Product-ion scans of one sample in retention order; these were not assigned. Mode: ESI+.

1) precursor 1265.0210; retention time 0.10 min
Tall (over 50%): 644.0143
Medium (15 to 50%): 643.9168 645.0052 1148.7104
Short (up to 15%): 644.8351 862.6155 881.1259 896.6644 902.6834 967.6122 1034.5282 1078.4604 1114.6204 1145.5795 1165.5227

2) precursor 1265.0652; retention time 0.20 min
Tall (over 50%): 644.0062
Medium (15 to 50%): 645.0149
Short (up to 15%): 143.0562 586.6574 625.6988 646.9765 663.0341 752.7576 899.1101 908.5688 952.3200 1019.6824 1043.6573 1077.5206 1089.0209 1109.0511 1124.1096 1131.1715 1156.5465 1156.7712 1160.5540 1175.7792

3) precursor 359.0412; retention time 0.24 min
Tall (over 50%): 359.0405
Short (up to 15%): 96.9186 98.9157 112.9000 114.8910 126.9731 131.9977 138.0508 146.0176 148.9343 160.0315 172.9772 186.9746 198.9806 199.9880 203.0410 204.0226 204.9222 225.0149 226.0020 232.8938 234.8943 243.0329 253.9995 255.0337 265.9324 269.0406 270.0471 271.0617 287.0531 296.8209 297.0509 301.0364 313.0266 315.0496 341.0255

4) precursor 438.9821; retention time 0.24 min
Tall (over 50%): 403.0055
Medium (15 to 50%): 381.0191 404.0096
Short (up to 15%): 80.9460 90.9754 134.0170 150.8148 153.9886 164.9301 191.0394 196.8665 198.8628 199.9890 200.8477 207.0119 214.8908 216.8843 222.8829 244.8669 255.9742 256.8181 260.8086 278.8119 281.9833 283.0283 293.9886 301.0294 308.9993 324.8587 325.8977 336.9971 338.0454 342.9879 353.0106 390.9805 405.0202

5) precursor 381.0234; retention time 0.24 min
Tall (over 50%): 203.0511
Medium (15 to 50%): 80.9467 196.8634 381.0213
Short (up to 15%): 138.9051 139.9573 164.9183 178.1242 179.9970 187.9885 198.8607 199.9984 203.0956 204.0522 206.8930 207.0109 216.8910 221.0676 222.8865 254.8197 254.9703 261.0809 263.9207 264.8433 270.0416 293.0063 296.8144 306.8703 309.0083 323.0112 323.9541 342.7696 353.0255

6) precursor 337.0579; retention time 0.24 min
Tall (over 50%): 337.0588
Medium (15 to 50%): 204.0205
Short (up to 15%): 80.9444 82.9434 96.9183 138.0487 147.0199 158.9582 160.0343 164.9270 173.1370 176.1019 178.0068 182.0436 182.9018 184.0941 189.0581 200.8582 203.0491 203.0760 205.0253 208.8875 214.8950 217.0537 219.0114 220.0247 221.0471 221.0764 221.1000 222.0981 235.0661 236.9553 247.0617 261.0399 279.0525 291.0391

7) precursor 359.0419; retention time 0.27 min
Tall (over 50%): 359.0418
Medium (15 to 50%): 269.0462
Short (up to 15%): 104.9904 132.0040 134.0168 138.0506 162.0098 165.0091 169.0411 189.0607 199.9874 204.0235 216.9531 226.0013 228.0224 238.0271 241.0069 241.0295 242.0108 243.0366 255.0316 257.0448 258.0487 261.0432 271.0556 283.0252 288.0526 297.0463 299.0066 301.0337 312.8220 315.0515 318.0551 322.8423 323.0197 340.9782

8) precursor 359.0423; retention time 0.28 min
Tall (over 50%): 359.0425
Medium (15 to 50%): 269.0459 301.0372
Short (up to 15%): 117.9921 126.9718 132.0028 134.0178 138.0499 160.0326 173.0552 175.0384 178.0063 178.0387 182.0679 185.1153 189.0597 190.0480 199.9881 204.0200 205.0175 217.0475 228.0132 241.0268 242.0522 243.0282 243.0715 255.0293 257.0461 262.9714 270.0413 271.0638 284.0349 287.0581 288.0562 310.0636 315.0468

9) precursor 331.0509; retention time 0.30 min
Tall (over 50%): 331.0520
Short (up to 15%): 124.0051 139.0124 143.0167 149.0661 151.0187 162.9531 164.9488 165.0810 179.0440 189.0868 190.0085 195.0369 200.0463 203.0523 203.1952 211.0703 224.0745 225.0502 231.0602 243.0664 244.0596 245.0451 261.0829 264.0408 269.0420 270.1059 274.9592 279.0788 287.0523 288.0526 305.0696

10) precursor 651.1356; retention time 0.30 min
Tall (over 50%): 315.0791 359.0425
Medium (15 to 50%): 651.1347
Short (up to 15%): 203.0514 301.0338 316.0826 337.0638 360.0450 375.0153 403.0069 472.9837

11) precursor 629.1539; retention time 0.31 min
Tall (over 50%): 337.0608
Medium (15 to 50%): 315.0796
Short (up to 15%): 203.0504 338.0666 339.0630 353.0276 403.0078 629.1479

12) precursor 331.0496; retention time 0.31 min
Tall (over 50%): 331.0492
Medium (15 to 50%): 225.0531 305.0621
Short (up to 15%): 82.9466 96.9189 98.9154 134.9989 135.0224 139.0133 149.0683 150.9976 156.9449 168.0677 170.9096 170.9807 172.0241 195.0412 197.0586 203.0544 207.0428 210.9338 211.0688 211.0967 219.0652 226.0560 230.0333 243.0595 251.0334 269.0510 271.0177 287.0541 287.1219 288.1530 307.0578 308.8571 313.0383

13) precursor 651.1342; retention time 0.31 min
Tall (over 50%): 315.0790 359.0405
Medium (15 to 50%): 360.0445 651.1351
Short (up to 15%): 164.9241 203.0518 204.0248 269.0457 287.0560 301.0308 316.0807 317.0866 355.0295 381.0186 403.0118 518.9250 576.8934

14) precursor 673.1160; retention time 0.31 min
Tall (over 50%): 673.1162
Medium (15 to 50%): 315.0801 337.0580 381.0240
Short (up to 15%): 112.8962 178.0049 203.0475 219.0267 256.8184 279.0543 316.0808 338.0623 339.0539 359.0460 375.0100 378.0141 380.9238 382.0286 396.9955 403.0062 418.9928 419.9817 432.6903 454.9568 455.9564 456.9561 460.9787 494.9137 494.9583 522.9567 564.8575 568.0357 576.8908 577.0186 602.9212 604.9054

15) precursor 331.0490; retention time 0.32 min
Tall (over 50%): 331.0481
Medium (15 to 50%): 225.0465
Short (up to 15%): 105.9938 114.9891 116.9934 134.9996 136.9985 162.9416 163.9454 171.0735 174.0070 195.0435 198.0821 199.0700 211.0707 211.1026 212.0679 212.9548 216.0432 225.0101 226.9790 243.0596 244.9992 259.0564 261.0729 271.0233 273.9140 285.0339 287.0466 305.0590 308.1647

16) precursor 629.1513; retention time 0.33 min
Tall (over 50%): 337.0602
Short (up to 15%): 203.0705 315.0768 316.0821 338.0628 402.9990 412.9675 629.1517

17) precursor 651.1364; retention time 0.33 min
Tall (over 50%): 315.0772 359.0429
Medium (15 to 50%): 651.1305
Short (up to 15%): 293.0928 316.0811 317.0768 360.0487 375.0125 438.9919

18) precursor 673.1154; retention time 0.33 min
Tall (over 50%): 315.0760 337.0612 673.1196
Medium (15 to 50%): 381.0186
Short (up to 15%): 192.8317 204.0240 233.0386 247.0784 248.0681 281.8467 286.9181 293.0926 302.1224 314.7849 316.0854 317.8665 323.0295 337.3228 338.0597 340.0670 359.0426 375.0127 396.9879 438.8370 454.9482 460.9708 494.9742 496.9347 544.9636 555.3466 571.0549 579.0610 619.9868 655.0707 655.9811 669.0756

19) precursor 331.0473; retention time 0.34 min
Tall (over 50%): 331.0522
Medium (15 to 50%): 287.0496
Short (up to 15%): 146.0182 147.0180 150.0531 155.0469 162.0463 183.0450 186.0025 198.0026 199.0735 207.0446 208.0046 210.0205 213.0156 213.0594 225.0547 226.0573 228.9396 234.9749 241.0536 243.0645 263.9669 269.0433 270.0478 279.0796 285.0536 287.0961 305.0627 323.0834

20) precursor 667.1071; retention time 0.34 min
Tall (over 50%): 375.0149
Medium (15 to 50%): 315.0750 622.0341 667.1049
Short (up to 15%): 80.9464 114.8909 196.8571 203.0415 204.0555 250.9481 306.9547 331.0529 332.0490 337.0523 348.8491 349.0557 353.0299 357.0067 368.0595 376.0138 381.0210 402.9977 454.9763 486.0170 487.0300 488.9403 499.0035 500.9924 509.9292 510.9640 540.8967 556.1073 579.0159 598.9889 621.9744 623.0263

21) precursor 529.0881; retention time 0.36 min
Tall (over 50%): 337.0589
Medium (15 to 50%): 359.0419
Short (up to 15%): 134.9934 191.0193 195.0266 204.0241 235.0903 237.9388 238.0007 244.9927 248.0863 252.9722 269.0489 315.0761 317.0522 331.0378 332.0204 335.9073 338.0593 339.0560 351.0291 360.0354 360.0976 360.9908 361.0240 364.0254 371.0471 377.0155 381.0163 394.0687 408.8398 408.9822 416.0544 430.8900 460.9726 470.9287

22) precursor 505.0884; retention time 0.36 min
Tall (over 50%): 337.0611
Medium (15 to 50%): 338.0620 375.0038
Short (up to 15%): 132.9826 142.9372 142.9495 168.9179 189.9921 203.0719 204.0273 217.0561 279.0532 280.9453 315.0647 316.0597 317.0589 325.0107 326.9659 334.0135 336.0379 345.9780 359.0396 415.0083 418.8004 443.1968 457.9407 458.9444

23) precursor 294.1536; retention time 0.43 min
Tall (over 50%): 160.0583
Medium (15 to 50%): 132.0642
Short (up to 15%): 114.0523 133.0666 161.0637 162.0685 247.0905 276.1419

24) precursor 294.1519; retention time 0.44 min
Tall (over 50%): 160.0586
Medium (15 to 50%): 132.0632
Short (up to 15%): 88.0390 133.0673 134.0670 161.0622 162.0636 230.1379 247.0909 276.1401

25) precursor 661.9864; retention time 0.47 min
Tall (over 50%): 622.0253 659.9831
Medium (15 to 50%): 315.0742 511.0494 571.5054
Short (up to 15%): 149.0102 154.0815 222.0672 245.8615 333.9826 350.8215 375.0081 402.9972 412.9662 414.8877 424.6849 450.7556 465.8401 528.0416 540.1424 554.0337 565.1008 619.9785 625.7986 640.1277 658.7429 659.9008 660.0815 661.9785

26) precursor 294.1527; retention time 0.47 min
Tall (over 50%): 160.0583
Medium (15 to 50%): 132.0639
Short (up to 15%): 133.0659 161.0608 162.0586 247.0896 258.1267 276.1391

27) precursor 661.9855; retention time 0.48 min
Tall (over 50%): 659.9879
Medium (15 to 50%): 315.0871
Short (up to 15%): 302.9589 306.8364 337.0560 367.9403 375.0022 396.9815 413.9820 480.9986 527.9053 530.0081 532.8393 534.8640 557.9776 559.9596 564.7141 565.0026 617.8654 621.9924 659.9282

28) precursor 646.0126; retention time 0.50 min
Tall (over 50%): 644.0130
Short (up to 15%): 315.0729 342.7986 359.0594 441.9655 464.8522 476.9292 480.8772 488.8934 505.3280 643.2515 643.7941

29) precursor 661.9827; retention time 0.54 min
Tall (over 50%): 659.9832
Short (up to 15%): 80.9470 203.0487 315.0590 315.0815 316.0854 322.0066 367.8857 403.0264 482.9785 488.8037 518.9161 524.9543 528.0414 532.8655 564.6764 622.0378 659.9213

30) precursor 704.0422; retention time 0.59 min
Tall (over 50%): 644.0152
Medium (15 to 50%): 645.0054
Short (up to 15%): 191.0394 367.1478 393.0082 412.9678 434.9804 437.1677 498.9769

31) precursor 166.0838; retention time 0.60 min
Tall (over 50%): 120.0792
Medium (15 to 50%): 166.0840
Short (up to 15%): 84.9568 117.9737 121.0847 125.0100 125.9832 143.9975 149.0627 162.0040

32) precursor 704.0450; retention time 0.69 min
Tall (over 50%): 644.0144
Medium (15 to 50%): 643.9620 645.0108
Short (up to 15%): 80.9472 82.9455 197.0513 206.9706 356.1404 396.9900 419.1958 419.8358 454.9483 466.1036 471.9075 473.1096 528.8909 576.7939 584.8782 643.8917 644.2516 648.0214 649.7118 655.8795

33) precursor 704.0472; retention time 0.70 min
Tall (over 50%): 644.0143
Short (up to 15%): 80.9463 83.0199 161.0125 446.9030 458.8610 521.0431 528.8025 569.9905 643.8168 644.1103 645.0143 646.0077 649.9916 669.0688 677.9940

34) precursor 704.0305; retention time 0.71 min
Tall (over 50%): 644.0131
Medium (15 to 50%): 645.0128
Short (up to 15%): 80.9459 437.1453 449.0472 468.9157 484.0209 545.8480 579.9305 616.8469 638.7763 640.8981 646.0217 669.1143

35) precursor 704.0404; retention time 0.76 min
Tall (over 50%): 644.0161
Medium (15 to 50%): 645.0063
Short (up to 15%): 83.0212 126.8304 323.0938 413.9388 445.8346 540.7201 552.8980 592.9561 605.6904 624.7472 628.8867 642.9149 644.1508 644.8661 648.6256 700.9959

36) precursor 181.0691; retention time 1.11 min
Tall (over 50%): 181.0688
Short (up to 15%): 95.9686 99.9337 141.9615 164.0608

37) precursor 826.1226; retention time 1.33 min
Tall (over 50%): 622.0283
Medium (15 to 50%): 188.0684 205.0981 623.0439 644.0031
Short (up to 15%): 175.0385 206.0963 350.9028 428.9778 456.0078 475.9114 476.1990 484.9228 535.1495 552.8278 568.9275 575.0194 621.9059 622.5595 640.9780 644.1698 677.9799 705.9906 708.9523 717.8734 722.0615 747.9185 779.2589 786.8429

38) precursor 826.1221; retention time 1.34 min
Tall (over 50%): 622.0262
Medium (15 to 50%): 205.0900 623.0311
Short (up to 15%): 188.0667 216.9160 249.0564 311.9431 313.9661 393.9590 395.0000 415.9605 446.9030 485.9508 486.7060 531.0193 558.0173 618.7949 621.9667 642.8518 643.9960 705.0015 748.8681

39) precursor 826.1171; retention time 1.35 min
Tall (over 50%): 622.0287
Medium (15 to 50%): 188.0679 205.0977 206.1003 623.0368
Short (up to 15%): 290.9223 380.2778 455.9854 477.9832 540.0156 550.8751 585.0294 617.1506 622.1254 624.0266 644.0135 650.5508 700.3737 701.0319 745.0717 748.0182 766.8828 787.9382

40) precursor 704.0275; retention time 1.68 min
Tall (over 50%): 644.0134
Medium (15 to 50%): 646.0171
Short (up to 15%): 82.9443 135.0008 175.0235 297.9774 304.9370 397.1944 435.9857 460.9114 462.8808 518.0207 527.0098 554.3190 575.7057 585.8752 586.7541 631.1453 645.0084

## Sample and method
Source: Homo sapiens
Acquired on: maXis
Preparation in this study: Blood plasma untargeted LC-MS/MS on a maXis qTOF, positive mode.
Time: 060 min after dosing
Material: blood plasma
Method: LC-MS/MS positive mode maXis
Clinical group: before antibiotics
Treatment: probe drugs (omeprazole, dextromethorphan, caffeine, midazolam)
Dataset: INN - Drug Metabolism Blood
Accession: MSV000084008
